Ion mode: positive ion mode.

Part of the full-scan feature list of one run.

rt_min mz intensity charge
15.70 284.915 2.8e1 -
15.70 510.502 2.7e1 -
15.70 453.788 2.4e1 -
15.70 241.888 2.2e1 -
15.70 520.496 2.1e1 -
15.71 522.501 2.9e1 -
15.71 146.986 2.5e1 -
15.71 651.637 1.9e1 -
15.71 572.525 1.8e1 -
15.71 621.626 1.5e1 -
15.71 528.544 1.5e1 -
15.71 684.636 1.3e1 -
15.71 157.084 1.2e1 -
15.71 124.964 9.2e0 -
15.72 508.496 2.1e1 -
15.72 407.328 2.0e1 -
15.72 512.512 1.8e1 -
15.72 715.201 1.8e1 -
15.72 385.360 1.5e1 -
15.72 675.671 1.0e1 -
15.72 136.025 9.1e0 -
15.73 608.615 3.9e1 -
15.73 606.589 3.7e1 -
15.73 650.646 3.3e1 -
15.73 632.600 2.6e1 -
15.73 842.525 2.3e1 -
15.73 589.550 1.7e1 -
15.74 662.653 2.6e1 -
15.74 637.644 1.6e1 -
15.74 149.933 1.1e1 -
15.75 165.993 2.5e1 -
15.75 114.018 1.6e1 -
15.76 186.980 4.0e1 -
15.76 562.525 2.6e1 -
15.76 546.504 2.2e1 -
15.76 698.654 1.2e1 -
15.76 730.718 9.1e0 -
15.76 492.458 9.1e0 -
15.76 365.107 6.1e0 -
15.76 685.658 6.1e0 -
15.77 146.980 2.8e1 -
15.77 639.596 1.1e1 -
15.77 764.455 1.1e1 -
15.78 555.561 1.9e1 -
15.78 182.189 1.6e1 -
15.78 113.965 1.4e1 -
15.78 654.594 1.1e1 -
15.79 384.345 2.8e1 -
15.79 496.483 2.4e1 -
15.79 603.559 2.1e1 -
15.79 138.978 1.8e1 -
15.79 215.130 7.7e0 -
15.80 608.602 4.3e1 -
15.80 524.510 3.5e1 -
15.80 624.627 3.0e1 -
15.80 145.955 2.4e1 -
15.80 644.603 2.4e1 -
15.80 656.610 1.6e1 -
15.80 842.534 1.5e1 -
15.80 183.967 1.1e1 -
15.80 692.638 1.1e1 -
15.80 612.508 1.4e1 -
15.81 578.567 4.3e1 -
15.81 590.569 3.7e1 -
15.81 103.956 2.6e1 -
15.81 542.561 1.3e1 -
15.81 109.518 7.7e0 -
15.82 284.910 3.0e1 -
15.82 579.560 2.6e1 -
15.82 102.129 2.4e1 -
15.82 587.510 1.7e1 -
15.82 523.512 1.6e1 -
15.82 625.640 1.5e1 -
15.83 638.643 3.6e1 -
15.83 616.593 2.9e1 -
15.83 565.556 2.2e1 -
15.83 187.994 4.1e0 -
15.84 554.556 3.7e1 -
15.84 186.987 3.6e1 -
15.84 602.569 2.9e1 -
15.84 526.541 2.5e1 -
15.84 494.465 2.2e1 -
15.84 690.705 1.7e1 -
15.84 391.285 1.2e1 -
15.84 643.620 1.1e1 -
15.84 506.486 1.0e1 -
15.85 562.538 4.1e1 -
15.85 646.618 2.8e1 -
15.85 688.665 1.8e1 -
15.86 618.592 3.6e1 -
15.86 548.522 3.5e1 -
15.86 553.551 2.7e1 -
15.86 245.878 2.5e1 -
15.86 630.590 2.4e1 -
15.86 527.527 1.4e1 -
15.86 596.606 3.5e1 -
15.86 498.495 1.7e1 -
15.86 113.523 9.1e0 -
15.87 146.986 3.3e1 -
15.87 672.641 1.9e1 -
